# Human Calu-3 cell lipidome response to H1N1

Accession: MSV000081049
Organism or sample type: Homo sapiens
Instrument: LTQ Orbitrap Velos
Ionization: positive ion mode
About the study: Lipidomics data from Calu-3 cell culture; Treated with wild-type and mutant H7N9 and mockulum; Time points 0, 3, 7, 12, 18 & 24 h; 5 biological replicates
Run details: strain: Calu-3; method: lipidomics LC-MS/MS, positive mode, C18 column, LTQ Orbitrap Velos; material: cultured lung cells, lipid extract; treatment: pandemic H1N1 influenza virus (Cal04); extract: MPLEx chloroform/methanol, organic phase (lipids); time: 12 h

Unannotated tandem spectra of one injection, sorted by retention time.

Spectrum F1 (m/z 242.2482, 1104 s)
{"MZ": [224.2416, 225.1890, 182.1313, 147.0231, 171.9749, 206.1368, 197.1833, 84.0986, 185.1743, 156.1939], "ab": [100, 54, 19, 10, 9, 8, 6, 6, 5, 5]}

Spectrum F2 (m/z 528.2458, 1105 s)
{"MZ": [353.1703, 511.2242, 195.1111, 510.2907, 283.1831], "ab": [100, 67, 45, 32, 8]}

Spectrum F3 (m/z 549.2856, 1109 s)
{"MZ": [462.2671, 207.9977, 184.0731, 342.3078, 444.2554, 461.2641, 282.2789, 443.2552, 189.9888], "ab": [100, 31, 26, 21, 20, 13, 6, 4, 4]}

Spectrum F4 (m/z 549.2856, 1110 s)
{"MZ": [531.3210, 444.2390, 462.2571, 514.4477, 461.2845, 443.2550, 532.2948, 530.4595, 183.9879, 207.9521, 540.3240, 493.2135, 435.2066, 491.3017], "ab": [100, 91, 60, 42, 29, 28, 21, 18, 14, 13, 10, 9, 8, 7]}

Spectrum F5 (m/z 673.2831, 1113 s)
{"MZ": [561.1563, 331.0856, 505.0937, 198.9918, 387.1482, 617.2186, 275.0230, 449.0312, 239.0461, 349.0964, 147.1165], "ab": [100, 71, 55, 29, 26, 19, 11, 9, 8, 5, 5]}

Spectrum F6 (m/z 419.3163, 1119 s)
{"MZ": [387.2564, 141.0910, 149.0230, 109.0648, 187.0419, 201.1670, 363.1505, 359.2631, 327.2356, 110.0730, 126.0218, 187.0964, 270.2481, 201.1115], "ab": [100, 39, 31, 23, 23, 18, 13, 10, 8, 7, 6, 6, 6, 6]}

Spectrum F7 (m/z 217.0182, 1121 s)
{"MZ": [156.9922, 199.1088, 154.9559, 173.0759, 157.9334, 147.0668, 159.1551, 159.9587, 185.2079, 189.0880, 175.0757], "ab": [100, 31, 25, 13, 7, 7, 6, 6, 6, 5, 5]}

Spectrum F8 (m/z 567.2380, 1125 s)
{"MZ": [509.2790, 277.1842, 285.1735, 295.1948, 267.1634, 308.2255, 338.2350, 286.1773, 184.0738, 509.1410, 278.1865, 268.1678, 296.1995, 429.3173], "ab": [100, 82, 71, 68, 65, 44, 14, 13, 13, 13, 13, 9, 9, 8]}

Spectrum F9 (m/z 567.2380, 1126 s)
{"MZ": [509.2730, 549.3978, 548.3390, 507.3644, 511.1883, 531.4167], "ab": [100, 21, 7, 5, 5, 4]}

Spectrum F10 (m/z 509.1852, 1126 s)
{"MZ": [184.0730, 223.0515, 453.1222, 397.0595, 509.1852, 159.0803, 241.0622, 368.2877, 321.0283], "ab": [100, 66, 33, 30, 29, 25, 25, 16, 12]}

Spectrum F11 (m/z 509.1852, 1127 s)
{"MZ": [453.1475, 368.2978, 184.0079], "ab": [100, 16, 10]}

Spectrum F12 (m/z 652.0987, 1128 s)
{"MZ": [634.8015, 633.5066, 322.3267, 588.3841, 519.4806, 594.6942, 423.2155, 170.9376, 593.4238, 478.3951, 591.3336, 219.2738, 440.0887, 615.8647], "ab": [100, 89, 38, 36, 18, 16, 16, 16, 16, 15, 14, 14, 14, 13]}

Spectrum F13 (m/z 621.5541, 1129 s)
{"MZ": [603.3606, 604.5149, 510.3048, 577.2778, 561.3873, 509.3189, 612.9249, 560.5101, 183.9883, 563.1849, 521.3463, 505.1224, 506.2901, 415.1734], "ab": [100, 49, 40, 36, 32, 30, 25, 22, 20, 17, 16, 14, 14, 14]}

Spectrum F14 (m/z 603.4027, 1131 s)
{"MZ": [585.5331, 545.4096, 557.4342, 547.2086, 518.3853, 507.0426, 523.3123, 542.2156, 543.2969, 558.2734, 446.4089, 391.1818, 571.5647, 283.2273], "ab": [100, 82, 75, 65, 63, 49, 46, 42, 37, 37, 36, 30, 27, 26]}

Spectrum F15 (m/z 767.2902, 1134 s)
{"MZ": [433.1195, 767.2891, 399.0777, 415.1088, 417.0884], "ab": [100, 78, 54, 25, 6]}

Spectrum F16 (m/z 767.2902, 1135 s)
{"MZ": [415.0837, 399.0468, 669.4880], "ab": [100, 26, 8]}

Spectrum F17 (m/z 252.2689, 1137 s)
{"MZ": [234.1267, 192.1148, 232.1555, 193.1594, 109.1102, 211.0340, 176.1233, 223.1208, 167.0602, 113.1225, 208.0995, 196.0648, 235.2107, 81.0994], "ab": [100, 20, 17, 14, 13, 12, 11, 10, 9, 9, 8, 8, 8, 7]}

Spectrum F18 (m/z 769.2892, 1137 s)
{"MZ": [435.1178, 769.2881, 401.0764, 417.1077, 434.1226, 433.1191, 419.0867, 400.0813, 399.0781], "ab": [100, 93, 54, 26, 11, 6, 5, 4, 4]}

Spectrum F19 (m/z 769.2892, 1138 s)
{"MZ": [769.2778, 417.0611, 401.0910, 416.0831, 415.1435, 710.5109], "ab": [100, 42, 11, 4, 3, 3]}

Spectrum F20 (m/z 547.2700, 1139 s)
{"MZ": [529.3298, 491.1989, 530.3751, 490.3021, 487.3361, 511.3962, 462.0873, 538.8132, 319.0873, 528.3231, 458.9221, 503.2896, 398.9938, 536.2986], "ab": [100, 97, 40, 17, 12, 10, 9, 8, 7, 7, 6, 6, 6, 6]}

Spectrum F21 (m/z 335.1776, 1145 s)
{"MZ": [279.0925, 223.1237, 243.2277, 277.1629, 271.1609, 283.2562, 317.3423, 269.2905, 294.1949, 281.1957, 195.0146, 205.1369, 193.2078], "ab": [100, 43, 42, 27, 17, 15, 14, 9, 6, 6, 6, 5, 4]}

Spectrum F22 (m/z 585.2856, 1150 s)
{"MZ": [567.4122, 568.3980, 566.4473, 527.3170, 556.2024, 500.2604, 525.2540, 385.1537, 501.2679, 524.5153, 549.3159, 481.4353, 576.1845, 371.2408], "ab": [100, 47, 18, 15, 14, 10, 9, 9, 9, 8, 8, 7, 7, 6]}

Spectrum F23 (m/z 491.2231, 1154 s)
{"MZ": [435.1170, 434.1078, 379.0995, 378.1625, 474.8584, 473.2748, 431.2080, 377.1693, 472.4053], "ab": [100, 25, 24, 13, 9, 7, 7, 4, 4]}

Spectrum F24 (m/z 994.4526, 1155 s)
{"MZ": [958.5265, 975.8512, 977.0692, 922.2798, 950.2676, 907.1885, 858.4408, 935.7820, 675.5504, 908.0720, 914.9478, 813.3373, 627.3864, 757.6780], "ab": [100, 99, 99, 44, 44, 38, 35, 34, 33, 27, 26, 25, 23, 22]}

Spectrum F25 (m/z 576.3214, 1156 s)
{"MZ": [531.2961, 559.3972, 433.1596, 558.5750, 523.3165, 557.6683, 516.3182, 520.1605, 541.4374, 515.4879, 540.3709, 530.3818, 491.2712, 307.1643], "ab": [100, 91, 80, 61, 18, 17, 13, 12, 12, 10, 9, 9, 9, 9]}

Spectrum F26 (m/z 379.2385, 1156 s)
{"MZ": [323.0334, 250.0858, 322.0320, 147.0203, 232.0752, 149.0246, 165.0308, 148.0241, 379.2406, 225.0573], "ab": [100, 29, 22, 18, 9, 8, 7, 6, 5, 5]}

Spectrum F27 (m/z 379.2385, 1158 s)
{"MZ": [323.0096, 322.0512, 361.2938, 279.1441, 184.9730, 351.2770, 221.2058, 321.1125, 323.9965], "ab": [100, 37, 26, 13, 6, 6, 6, 5, 5]}

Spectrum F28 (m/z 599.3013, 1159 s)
{"MZ": [581.2842, 555.3082, 514.2739, 539.1323, 553.4963, 540.5696, 590.3198, 365.4308, 470.1925, 582.4276, 563.2825, 499.4168, 519.1226, 475.5811], "ab": [100, 68, 66, 58, 53, 50, 47, 38, 36, 36, 35, 32, 30, 30]}

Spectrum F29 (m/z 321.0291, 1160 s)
{"MZ": [146.9800, 241.1024, 223.0665, 175.0732, 255.0775, 239.1484, 165.1155, 303.2037, 210.9069, 208.9980, 265.1390, 143.1367], "ab": [100, 47, 45, 16, 13, 11, 10, 6, 6, 6, 4, 4]}

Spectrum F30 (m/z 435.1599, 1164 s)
{"MZ": [379.0959, 322.9276, 337.2638, 320.8940, 378.0733, 324.9017, 417.4077, 281.1082, 335.1880, 229.0972, 210.9280, 322.0897, 399.2569, 280.1953], "ab": [100, 95, 36, 29, 28, 22, 15, 13, 12, 12, 10, 9, 8, 6]}
